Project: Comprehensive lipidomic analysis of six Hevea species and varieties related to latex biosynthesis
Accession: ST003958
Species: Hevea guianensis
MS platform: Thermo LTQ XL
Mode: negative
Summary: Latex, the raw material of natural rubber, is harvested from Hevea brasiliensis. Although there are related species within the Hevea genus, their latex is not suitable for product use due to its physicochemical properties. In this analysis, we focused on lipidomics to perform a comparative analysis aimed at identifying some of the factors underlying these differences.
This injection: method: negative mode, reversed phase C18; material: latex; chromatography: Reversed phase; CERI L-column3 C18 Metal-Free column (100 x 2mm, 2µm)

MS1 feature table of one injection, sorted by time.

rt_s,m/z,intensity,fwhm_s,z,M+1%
1349,901.6,5.7e3,19,-,-
1353,791.2,4.9e3,75,-,-
1353,765.6,2.7e3,32,-,-
1357,594.2,6.4e3,427,-,-
1364,745.6,1.6e4,15,-,-
1364,682.6,1.5e4,15,1,43
1364,728.6,1.4e4,15,1,44
1364,718.6,1.4e4,15,-,-
1364,805.2,9.6e3,214,1,47
1376,883.7,3.3e4,16,1,53
1376,873.6,1.0e4,12,-,-
1380,900.7,3.9e4,16,1,63
1380,917.7,2.1e4,20,1,53
1380,890.7,1.1e4,16,-,-
1380,250.2,3.2e3,34,-,-
1384,485.3,6.0e3,40,-,-
1389,926.7,5.5e4,25,1,63
1389,789.2,3.0e4,390,-,-
1389,943.7,2.5e4,20,1,52
1389,916.7,1.1e4,20,-,-
1393,295.1,2.2e3,33,-,-
1393,926.2,1.9e3,33,-,-
1397,713.2,2.2e4,629,-,-
1397,233.2,5.5e3,51,-,-
1397,502.1,5.4e3,24,-,-
1401,806.2,6.3e3,67,-,-
1401,1146.0,2.9e3,30,-,-
1401,261.9,2.1e3,34,-,-
1405,485.3,7.8e3,67,1,35
1408,1001.3,4.4e3,68,1,78
1408,1190.6,2.1e3,17,-,-
1414,859.7,2.1e4,18,1,56
1418,593.2,1.3e4,204,-,-
1418,543.1,4.6e3,59,-,-
1418,902.7,3.6e3,17,-,-
1422,885.7,2.9e4,21,1,63
1422,875.7,1.1e4,21,1,54
1422,927.7,6.8e3,17,-,-
1422,1029.8,4.3e3,23,-,-
1427,714.2,1.3e4,422,-,-
1427,1055.8,8.7e3,25,1,83
1439,928.7,1.5e5,16,1,61
1439,945.7,5.6e4,16,1,57
1439,918.7,3.2e4,21,1,63
1439,250.2,3.2e3,55,-,-
1439,503.1,2.1e3,29,-,-
1443,925.2,2.3e3,24,-,-
1447,685.2,4.4e3,79,-,-
1451,638.2,2.7e3,93,-,-
1455,517.1,3.9e3,60,-,-
1455,1002.3,3.1e3,24,-,-
1458,233.2,6.1e3,101,-,-
1463,1031.8,6.1e3,22,1,44
1463,642.1,2.4e3,38,-,-
1465,1251.9,5.7e3,19,1,68
1470,1057.8,1.0e4,22,1,68
1474,887.7,7.9e4,15,1,65
1474,877.7,2.5e4,19,1,57
1478,486.3,2.6e3,46,-,-
1481,543.0,3.9e3,37,-,-
1481,517.1,3.8e3,91,-,-
1485,219.8,2.6e3,44,-,-
1487,1146.0,2.5e3,134,-,-
1490,805.2,1.3e4,88,-,-
1494,956.8,1.2e4,16,1,70
1498,1077.3,3.4e3,52,-,-
1502,1253.9,7.9e3,17,1,61
1502,1033.8,4.2e3,21,-,-
1502,1262.7,2.0e3,25,-,-
1506,881.2,1.1e4,274,-,-
1506,1059.8,1.0e4,17,1,63
1523,485.3,6.6e3,20,-,-
1526,249.1,1.9e4,131,1,15
1526,916.7,6.3e3,10,-,-
1526,1256.9,3.9e3,32,-,-
1530,685.2,3.6e3,84,-,-
1539,249.1,1.4e4,14,1,20
1539,1255.9,4.9e3,41,-,-
1541,233.2,7.4e3,63,-,-
1544,1061.8,5.2e3,17,-,-
1544,715.2,2.5e3,60,-,-
1547,1129.3,7.4e3,166,-,-
1557,637.1,6.8e3,296,-,-
1557,543.1,4.0e3,149,-,-
1561,1091.8,4.2e3,16,-,-
1564,748.6,1.2e4,16,1,56
1564,250.1,2.4e3,10,-,-
1567,1077.3,2.6e3,29,-,-
1571,219.8,3.0e3,89,-,-
1571,729.2,2.3e3,72,-,-
1573,1257.9,4.6e3,20,-,-
1581,250.1,2.9e3,19,-,-
1589,686.2,1.8e3,40,-,-
1600,581.0,2.5e3,27,-,-
1600,1146.0,2.4e3,161,-,-
1612,425.1,4.9e3,173,-,-
1616,501.1,1.0e4,157,-,-
1634,638.2,2.9e3,56,-,-
1638,503.1,3.1e3,153,-,-
1641,261.9,3.2e3,38,-,-
1641,250.1,3.1e3,60,-,-
1651,714.2,1.3e4,68,-,-
1660,221.8,3.4e3,34,-,-
1664,789.2,3.0e4,319,-,-
1664,805.2,1.8e4,278,-,-
1668,791.2,5.4e3,213,-,-
1668,202.1,1.3e3,21,-,-
1680,1122.3,3.2e3,359,-,-
1684,881.2,1.5e4,134,-,-
1684,1262.7,2.9e3,134,-,-
1693,543.1,3.9e3,121,-,-
1693,686.2,2.5e3,33,-,-
1697,806.2,9.9e3,280,-,-
1701,249.1,1.8e4,192,-,-
1701,638.2,3.0e3,33,-,-
1705,486.3,4.4e3,187,-,-
1713,944.2,2.6e3,81,-,-
1717,1001.3,7.9e3,91,-,-
1717,883.2,3.9e3,143,-,-
1722,715.2,4.4e3,121,-,-
1726,1129.3,7.5e3,156,-,-
1726,226.9,4.7e3,150,-,-
1726,219.8,2.9e3,113,-,-
1734,637.1,5.8e3,94,-,-
1738,593.2,1.5e4,441,-,-
1738,791.2,5.2e3,29,-,-
1742,807.2,3.8e3,200,-,-
1742,250.2,3.5e3,108,-,-
1751,790.2,1.7e4,685,-,-
1755,503.1,3.2e3,133,-,-
1755,295.0,2.2e3,32,-,-
1759,685.2,6.1e3,112,-,-
1769,485.3,1.1e4,228,-,-
1769,1140.3,2.0e3,23,-,-
1773,594.2,7.1e3,233,-,-
1773,686.2,2.2e3,16,-,-
1777,882.2,1.2e4,259,-,-
1777,1078.3,4.4e3,229,-,-
1781,714.2,1.5e4,179,-,-
1781,517.1,4.0e3,298,-,-
1789,881.2,1.6e4,174,-,-
1789,249.1,1.6e4,104,-,-
1793,363.9,2.6e3,44,-,-
1797,1262.7,2.2e3,54,-,-
1801,1077.3,5.4e3,70,-,-
1805,261.9,4.2e3,129,-,-
1809,1001.3,1.0e4,108,1,65
1809,925.2,7.2e3,191,1,70
1813,485.3,9.8e3,50,-,-
1813,807.2,2.7e3,45,-,-
1813,686.2,2.6e3,37,-,-
1813,631.0,2.2e3,45,-,-
1818,713.2,3.0e4,269,-,-
1818,1129.3,7.3e3,99,-,-
1822,715.2,5.0e3,88,-,-
1822,944.2,3.3e3,58,-,-
1830,883.2,4.1e3,109,-,-
1830,250.1,3.0e3,103,-,-
1838,637.1,6.6e3,80,-,-
1838,729.2,2.9e3,37,-,-
1838,711.2,2.4e3,66,-,-
1838,219.8,2.3e3,37,-,-
1859,729.2,2.1e3,20,-,-
1872,306.9,3.6e3,36,-,-
1875,501.1,1.3e4,249,-,-
1875,384.9,4.2e3,29,-,-
1877,249.0,8.9e3,28,-,-
1877,316.9,8.1e3,42,-,-
1880,238.9,2.6e3,24,-,-
1880,265.9,2.1e3,9,-,-
1880,235.0,1.5e3,17,-,-
1882,374.9,1.9e3,12,-,-
1887,249.1,1.4e4,42,-,-
1887,642.1,2.6e3,18,-,-
1889,543.1,4.9e3,14,-,-
1890,593.2,8.4e3,9,-,-
1891,502.1,4.7e3,192,-,-
1892,1262.6,2.7e3,7,-,-
1893,249.1,1.2e4,8,1,15
1896,485.2,2.1e3,8,-,-
1899,641.1,7.8e3,36,-,-
1900,1122.3,2.8e3,32,-,-
1901,1146.0,2.3e3,10,-,-
1903,1190.6,2.1e3,9,-,-
1904,316.9,3.7e3,14,-,-
1905,1129.3,7.8e3,42,-,-
1905,637.2,3.1e3,8,-,-
1905,1262.7,2.5e3,36,-,-
1907,233.2,5.7e3,42,-,-
1908,250.2,2.4e3,5,-,-
1914,249.1,1.5e4,25,-,-
1917,1106.1,3.0e3,189,-,-
1917,316.9,2.3e3,7,-,-
1921,642.1,3.7e3,34,-,-
1928,249.1,1.4e4,12,-,-
1928,233.2,5.7e3,6,-,-
1928,310.9,2.2e3,3,-,-
1932,593.2,3.8e3,20,-,-
1932,1146.0,2.6e3,15,-,-
1934,214.9,2.4e3,9,-,-
